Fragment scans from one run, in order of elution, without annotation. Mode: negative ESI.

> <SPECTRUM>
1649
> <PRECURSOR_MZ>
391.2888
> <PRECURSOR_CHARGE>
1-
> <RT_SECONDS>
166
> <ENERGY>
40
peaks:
59.0125=1000,
67.0261=15,
67.0771=12,
161.9029=14,
301.8019=31,
303.0482=14,
331.2679=16

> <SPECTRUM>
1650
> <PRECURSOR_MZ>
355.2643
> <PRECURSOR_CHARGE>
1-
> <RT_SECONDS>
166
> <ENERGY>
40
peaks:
112.5329=106,
149.7048=92,
150.4387=96,
162.3082=105,
207.7843=100,
211.5143=105,
301.7787=137,
355.2651=1000

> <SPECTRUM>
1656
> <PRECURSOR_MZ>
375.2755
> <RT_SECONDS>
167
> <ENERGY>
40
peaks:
53.5335=405,
53.8425=361,
81.3960=481,
124.6180=428,
165.3822=453,
301.7856=1000

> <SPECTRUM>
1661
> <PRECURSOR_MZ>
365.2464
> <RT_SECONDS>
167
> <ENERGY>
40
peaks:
59.0126=631,
283.2654=1000,
301.7967=752,
356.0626=553

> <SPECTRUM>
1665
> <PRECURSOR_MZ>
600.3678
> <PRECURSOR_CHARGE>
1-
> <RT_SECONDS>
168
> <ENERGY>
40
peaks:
78.9577=206,
83.0493=1000,
181.0859=833,
212.0004=233,
286.8190=251,
301.7923=371,
328.0359=239,
437.3077=236,
600.3678=307

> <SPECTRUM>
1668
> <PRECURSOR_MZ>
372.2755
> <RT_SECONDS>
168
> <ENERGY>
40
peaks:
50.0742=493,
59.0168=417,
117.9818=474,
123.1438=507,
301.7842=1000

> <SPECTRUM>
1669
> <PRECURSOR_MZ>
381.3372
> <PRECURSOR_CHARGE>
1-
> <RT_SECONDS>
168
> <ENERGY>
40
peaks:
59.0130=59,
86.0206=56,
121.8373=72,
230.2271=64,
301.8007=160,
352.3437=77,
381.3379=1000

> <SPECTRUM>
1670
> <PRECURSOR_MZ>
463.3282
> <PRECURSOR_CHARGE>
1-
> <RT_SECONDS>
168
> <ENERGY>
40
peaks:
50.4897=145,
59.0126=1000,
70.4194=156,
79.4920=151,
96.9587=144,
160.5181=148,
301.7918=248,
427.5713=187

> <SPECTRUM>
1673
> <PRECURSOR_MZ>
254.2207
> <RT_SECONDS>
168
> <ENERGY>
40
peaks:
60.7968=86,
68.6417=79,
69.7776=83,
136.2374=99,
143.8691=83,
144.7730=98,
146.8203=88,
254.2203=1000

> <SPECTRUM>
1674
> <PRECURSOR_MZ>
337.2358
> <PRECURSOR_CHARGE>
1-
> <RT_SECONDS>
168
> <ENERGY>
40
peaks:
59.0128=161,
71.9235=37,
96.9591=55,
162.8309=39,
255.2326=1000,
301.7909=91,
337.2389=237

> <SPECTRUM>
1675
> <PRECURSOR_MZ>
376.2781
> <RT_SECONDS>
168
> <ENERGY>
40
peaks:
53.4674=727,
53.5487=784,
69.1124=714,
75.6077=1000,
75.6660=725,
75.7239=926,
83.7783=753,
250.3428=744,
277.8970=850,
301.8120=757

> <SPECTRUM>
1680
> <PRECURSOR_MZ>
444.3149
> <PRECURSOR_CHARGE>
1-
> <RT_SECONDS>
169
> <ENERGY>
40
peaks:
79.9565=226,
105.3053=53,
106.9798=74,
165.5269=56,
239.6432=55,
444.3149=1000

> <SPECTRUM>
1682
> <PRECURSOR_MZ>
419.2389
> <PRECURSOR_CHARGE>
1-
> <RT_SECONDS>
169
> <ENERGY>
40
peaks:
59.0125=788,
123.9519=87,
141.0160=309,
255.2330=966,
301.7850=221,
304.7714=102,
337.2360=1000

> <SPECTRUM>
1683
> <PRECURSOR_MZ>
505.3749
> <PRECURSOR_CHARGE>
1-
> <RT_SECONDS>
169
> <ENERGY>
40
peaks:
59.0126=1000,
172.0503=139,
301.7934=177,
485.6523=120,
495.1134=141

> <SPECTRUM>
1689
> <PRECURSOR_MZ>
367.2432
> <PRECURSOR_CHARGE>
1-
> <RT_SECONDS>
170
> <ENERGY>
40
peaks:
104.9594=195,
168.8961=210,
299.3466=221,
301.7887=1000

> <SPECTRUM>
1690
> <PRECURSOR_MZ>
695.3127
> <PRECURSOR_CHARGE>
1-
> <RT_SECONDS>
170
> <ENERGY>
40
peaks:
59.0126=1000,
76.1609=72,
113.6196=63,
140.2081=63,
301.7849=119,
695.3126=412

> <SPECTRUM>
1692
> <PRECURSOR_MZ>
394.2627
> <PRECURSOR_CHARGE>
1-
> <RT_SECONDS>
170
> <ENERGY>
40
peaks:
59.0125=89,
61.9871=1000,
117.7569=74,
144.2270=70,
149.3746=76,
195.4236=73,
259.5508=74,
301.7968=108,
341.6298=82

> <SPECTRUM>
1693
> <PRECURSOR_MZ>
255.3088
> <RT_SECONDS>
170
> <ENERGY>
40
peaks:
255.1695=8,
255.2327=1000,
255.2954=6,
255.3123=6

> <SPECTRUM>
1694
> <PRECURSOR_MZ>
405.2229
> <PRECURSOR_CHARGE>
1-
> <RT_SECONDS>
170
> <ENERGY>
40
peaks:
59.0125=335,
127.0002=307,
255.2336=1000,
301.7892=628,
323.2196=354,
337.2365=196

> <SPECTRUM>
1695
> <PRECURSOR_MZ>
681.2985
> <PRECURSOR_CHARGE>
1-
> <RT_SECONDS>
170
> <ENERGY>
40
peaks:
59.0127=531,
78.9580=1000,
301.7849=601,
681.2949=895

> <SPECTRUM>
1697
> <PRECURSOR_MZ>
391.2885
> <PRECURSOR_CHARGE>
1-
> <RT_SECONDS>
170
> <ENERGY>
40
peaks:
59.0125=1000,
61.9873=21,
301.7812=14,
331.2666=20

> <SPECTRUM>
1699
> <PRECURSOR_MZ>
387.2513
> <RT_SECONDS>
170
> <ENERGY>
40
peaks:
59.0124=266,
70.9945=23,
94.1047=26,
305.2487=1000,
387.2513=201

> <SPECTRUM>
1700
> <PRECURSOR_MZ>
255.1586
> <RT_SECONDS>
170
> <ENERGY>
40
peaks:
255.2326=1000,
255.2953=6

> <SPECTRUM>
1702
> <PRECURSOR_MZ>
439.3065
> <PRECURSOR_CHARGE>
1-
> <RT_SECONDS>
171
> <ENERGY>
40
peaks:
59.0126=1000,
66.9551=22,
127.9896=22,
139.0653=23,
153.9188=26,
301.7993=64

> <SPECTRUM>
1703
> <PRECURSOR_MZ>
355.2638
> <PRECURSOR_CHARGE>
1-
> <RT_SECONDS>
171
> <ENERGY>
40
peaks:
61.9873=624,
99.9247=721,
115.9200=375,
116.9276=835,
190.1604=249,
227.9327=279,
301.7848=570,
355.2653=1000

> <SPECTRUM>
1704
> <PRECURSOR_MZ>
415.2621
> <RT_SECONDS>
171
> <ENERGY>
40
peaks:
59.0124=1000,
181.2227=209,
233.8198=178,
239.9223=198,
269.2106=172,
288.2159=189,
292.2941=232,
301.7867=763,
343.3395=183

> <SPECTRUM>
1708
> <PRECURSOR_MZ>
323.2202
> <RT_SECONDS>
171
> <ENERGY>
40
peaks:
56.0740=76,
69.9400=93,
112.8696=71,
255.2328=1000,
260.0673=97,
301.7727=186,
301.8076=108,
323.2209=403

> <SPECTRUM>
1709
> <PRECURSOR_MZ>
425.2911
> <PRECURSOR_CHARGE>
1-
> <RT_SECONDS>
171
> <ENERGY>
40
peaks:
58.7225=349,
60.9685=350,
64.2799=391,
67.1597=327,
89.1830=357,
95.8434=374,
96.9593=1000,
133.6206=359,
178.6779=390,
301.7996=729,
304.5382=341

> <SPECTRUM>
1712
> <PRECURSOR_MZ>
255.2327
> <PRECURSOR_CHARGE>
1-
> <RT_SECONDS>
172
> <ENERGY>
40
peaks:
55.9751=7,
255.2328=1000

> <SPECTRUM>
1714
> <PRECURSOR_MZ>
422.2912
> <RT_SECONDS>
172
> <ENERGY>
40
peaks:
97.9875=310,
138.6037=298,
215.2671=400,
301.7826=1000

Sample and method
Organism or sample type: Homo sapiens; Rickettsia parkeri
MS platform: Thermo Q Exactive HF hybrid Orbitrap
Time: 4 days
Strain: A549
Material: A549 cells
Treatment: Rickettsia parkeri infection
Title: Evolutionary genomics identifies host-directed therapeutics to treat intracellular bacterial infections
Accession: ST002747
